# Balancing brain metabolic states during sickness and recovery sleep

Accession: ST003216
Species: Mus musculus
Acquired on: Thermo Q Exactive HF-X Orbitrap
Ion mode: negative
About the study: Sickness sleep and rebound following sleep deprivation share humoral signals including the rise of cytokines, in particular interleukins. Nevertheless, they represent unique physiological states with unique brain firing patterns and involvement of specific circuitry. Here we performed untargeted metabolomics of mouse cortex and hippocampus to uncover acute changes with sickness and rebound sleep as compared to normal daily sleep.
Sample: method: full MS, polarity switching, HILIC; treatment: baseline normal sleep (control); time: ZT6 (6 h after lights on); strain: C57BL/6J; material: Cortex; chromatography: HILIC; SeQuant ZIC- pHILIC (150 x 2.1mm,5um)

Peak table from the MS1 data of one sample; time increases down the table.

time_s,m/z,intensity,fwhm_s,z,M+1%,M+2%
862,78.959,4.2e6,7,-,-,-
862,87.045,3.3e6,17,-,-,-
862,219.175,2.9e6,8,-,-,-
863,89.024,1.2e6,15,1,4,-
864,101.061,4.4e6,12,-,-,-
864,94.981,4.3e6,8,-,-,-
864,129.092,2.4e6,12,-,-,-
864,174.976,9.0e5,4,-,-,-
865,121.029,4.5e6,8,-,-,-
865,93.034,4.0e6,10,-,-,-
865,138.020,3.7e6,9,-,-,-
865,101.024,6.6e5,100,-,-,-
865,156.950,4.0e5,30,-,-,-
866,174.959,2.6e6,6,-,-,-
866,174.965,4.2e5,16,-,-,-
867,174.937,8.0e5,4,-,-,-
869,96.969,2.1e6,19,-,-,-
869,156.942,3.5e5,22,-,-,-
870,121.029,4.5e6,9,-,-,-
870,73.029,2.0e6,12,-,-,-
870,171.139,1.6e6,18,-,-,-
870,174.975,1.1e6,7,-,-,-
870,156.962,3.4e5,7,-,-,-
871,93.034,4.1e6,4,-,-,-
871,78.959,4.1e6,8,-,-,-
871,166.994,1.1e6,11,-,-,-
871,350.908,4.4e5,55,-,-,-
871,350.910,4.2e5,9,-,-,-
871,156.942,3.8e5,24,-,-,-
871,902.758,3.7e5,81,1,14,-
871,174.948,3.1e5,6,-,-,-
872,174.952,1.4e6,15,-,-,-
872,174.976,7.2e5,6,-,-,-
873,138.020,4.1e6,17,-,-,-
873,87.045,3.1e6,7,-,-,-
873,174.938,1.0e6,10,-,-,-
873,92.022,3.4e5,180,-,-,-
874,157.123,4.4e6,11,-,-,-
874,219.175,3.1e6,13,-,-,-
874,129.092,2.5e6,10,-,-,-
874,392.877,1.5e6,121,-,-,-
874,214.937,1.5e6,4,-,-,-
874,93.001,7.7e5,6,-,-,-
875,174.969,3.3e5,6,-,-,-
876,174.937,6.1e5,6,-,-,-
878,93.034,3.8e6,8,-,-,-
879,87.045,3.3e6,4,-,-,-
879,89.024,1.2e6,15,1,4,-
880,73.029,2.0e6,11,1,6,-
880,171.139,1.6e6,11,-,-,-
880,174.939,1.1e6,7,-,-,-
881,94.990,2.9e6,8,-,-,-
882,78.959,3.7e6,6,-,-,-
882,156.950,3.3e5,13,-,-,-
883,214.937,1.5e6,10,-,-,-
883,112.051,1.1e6,13,-,-,-
883,174.975,9.7e5,6,-,-,-
884,101.061,4.6e6,17,-,-,-
884,84.009,1.9e6,30,-,-,-
884,374.866,9.0e5,111,-,-,-
884,93.001,8.4e5,44,-,-,-
885,174.938,9.5e5,6,-,-,-
885,550.830,9.0e5,112,-,-,-
887,174.976,5.8e5,7,-,-,-
888,78.959,4.1e6,9,-,-,-
888,73.029,2.0e6,19,-,-,-
888,156.944,9.5e5,3,-,-,-
889,138.020,3.8e6,7,-,-,-
890,93.034,4.2e6,21,-,-,-
890,128.035,4.1e6,18,-,-,-
890,219.175,2.9e6,17,-,-,-
891,96.969,2.0e6,21,-,-,-
891,174.952,1.3e6,24,-,-,-
891,174.975,9.5e5,17,-,-,-
891,350.908,3.9e5,42,-,-,-
892,121.029,4.5e6,7,-,-,-
892,87.045,3.2e6,15,-,-,-
893,129.092,2.6e6,8,-,-,-
893,171.139,1.6e6,13,-,-,-
894,174.961,1.0e6,27,-,-,-
896,174.969,2.8e5,13,-,-,-
898,176.961,2.0e6,42,-,-,-
899,143.108,3.3e6,13,-,-,-
899,94.990,2.9e6,9,1,1,-
899,238.892,2.5e6,11,-,-,-
899,196.895,3.0e5,125,-,-,-
899,88.040,2.9e5,148,-,-,-
900,121.029,4.5e6,12,-,-,-
900,157.123,4.4e6,36,-,-,-
900,87.045,3.5e6,11,-,-,-
900,219.175,3.0e6,8,-,-,-
900,89.024,1.2e6,30,1,5,-
900,174.938,1.0e6,7,-,-,-
900,116.928,6.5e5,83,-,-,-
901,128.035,3.9e6,20,-,-,-
902,174.952,1.4e6,19,-,-,-
903,93.034,4.2e6,7,-,-,-
903,174.962,6.6e5,34,-,-,-
905,96.969,2.0e6,9,-,-,-
905,174.975,9.5e5,9,-,-,-
